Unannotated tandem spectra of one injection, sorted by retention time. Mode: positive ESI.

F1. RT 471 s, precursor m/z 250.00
51.023 | 10
53.039 | 21
55.018 | 13
55.055 | 12
59.061 | 100
65.039 | 27
67.054 | 14
77.041 | 14
79.059 | 21
80.054 | 11
91.059 | 36
93.074 | 11
95.054 | 31
99.048 | 13
105.046 | 14
111.044 | 11
115.054 | 16
121.065 | 10

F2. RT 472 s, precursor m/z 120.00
53.039 | 12
55.055 | 100
56.050 | 11
58.065 | 18
59.073 | 12
60.045 | 50
63.929 | 15
65.039 | 15
67.054 | 15
79.059 | 16
81.077 | 12
83.093 | 19
91.059 | 38
95.054 | 11
96.049 | 14
96.073 | 16
100.079 | 14
111.092 | 11

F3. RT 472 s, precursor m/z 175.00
51.023 | 18
53.039 | 21
55.055 | 56
63.929 | 27
65.039 | 32
65.926 | 16
67.054 | 14
79.059 | 23
81.077 | 19
83.093 | 84
91.059 | 32
93.074 | 20
95.053 | 25
100.116 | 47
105.071 | 14
120.081 | 100
148.076 | 43
150.091 | 20

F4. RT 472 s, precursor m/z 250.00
51.023 | 10
53.039 | 21
55.018 | 12
55.055 | 12
59.061 | 100
65.039 | 26
67.054 | 12
77.041 | 12
79.059 | 21
80.054 | 10
84.088 | 9
91.059 | 34
93.074 | 10
95.054 | 29
99.047 | 10
105.046 | 14
109.065 | 9
115.054 | 17

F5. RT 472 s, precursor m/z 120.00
53.039 | 13
55.055 | 100
56.050 | 11
58.065 | 19
59.073 | 13
60.045 | 52
63.929 | 15
65.039 | 16
67.054 | 14
79.059 | 18
81.077 | 11
83.093 | 21
91.059 | 41
96.049 | 13
96.073 | 17
100.079 | 16
110.060 | 14
111.092 | 12

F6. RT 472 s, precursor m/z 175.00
51.023 | 16
53.039 | 18
55.055 | 49
63.929 | 24
65.039 | 31
65.926 | 14
67.054 | 13
79.059 | 20
81.077 | 17
83.093 | 73
91.059 | 29
93.074 | 14
95.054 | 21
100.116 | 42
109.065 | 14
120.081 | 100
148.076 | 44
150.091 | 19

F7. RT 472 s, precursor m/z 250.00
53.039 | 20
55.018 | 12
55.055 | 12
59.061 | 100
65.039 | 28
67.054 | 12
77.041 | 13
79.059 | 23
80.054 | 11
81.077 | 10
91.059 | 39
93.074 | 11
95.054 | 30
99.047 | 12
105.046 | 15
109.065 | 10
111.044 | 11
115.054 | 17

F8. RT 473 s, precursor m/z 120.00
53.039 | 14
55.055 | 100
58.065 | 20
60.045 | 53
63.929 | 14
65.039 | 17
67.054 | 15
79.059 | 16
81.077 | 13
83.093 | 21
91.059 | 40
95.054 | 13
96.049 | 14
96.073 | 18
100.079 | 15
110.060 | 14
111.092 | 13
118.065 | 12

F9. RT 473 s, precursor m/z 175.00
51.023 | 18
53.039 | 17
55.055 | 50
63.929 | 25
65.039 | 33
65.926 | 14
79.059 | 21
81.077 | 18
83.093 | 77
91.059 | 32
93.074 | 18
95.054 | 24
98.100 | 13
100.116 | 46
109.065 | 15
120.081 | 100
148.076 | 43
150.091 | 19

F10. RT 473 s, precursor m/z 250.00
53.039 | 21
55.018 | 14
55.055 | 11
59.061 | 100
65.039 | 29
67.054 | 12
77.041 | 14
79.059 | 22
80.054 | 10
81.077 | 10
91.059 | 38
93.074 | 10
95.054 | 31
99.047 | 12
105.046 | 15
109.065 | 10
111.044 | 10
115.054 | 18

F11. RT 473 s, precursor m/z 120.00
53.039 | 14
55.055 | 100
56.050 | 14
58.065 | 21
59.073 | 14
60.045 | 59
63.929 | 17
65.039 | 19
67.054 | 19
79.059 | 17
81.077 | 13
83.093 | 19
91.059 | 43
95.054 | 14
96.049 | 16
96.073 | 18
100.079 | 18
110.060 | 14

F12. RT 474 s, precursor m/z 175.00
51.023 | 21
53.039 | 21
55.055 | 54
63.929 | 27
65.039 | 36
65.926 | 16
67.054 | 15
79.059 | 22
81.077 | 20
83.093 | 77
91.059 | 33
93.074 | 16
95.054 | 22
100.116 | 44
109.065 | 17
120.081 | 100
148.076 | 44
150.091 | 20

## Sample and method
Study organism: Air samples (PM2.5)
MS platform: Q Exactive HF-X
Study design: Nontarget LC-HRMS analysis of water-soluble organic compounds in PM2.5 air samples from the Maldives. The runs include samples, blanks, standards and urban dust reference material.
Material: PM2.5 air particulate
Extract: water (water-soluble organic compounds)
Project: MCOH LC-Orbitrap HRMS ESI+ WSOC Dataset
Accession: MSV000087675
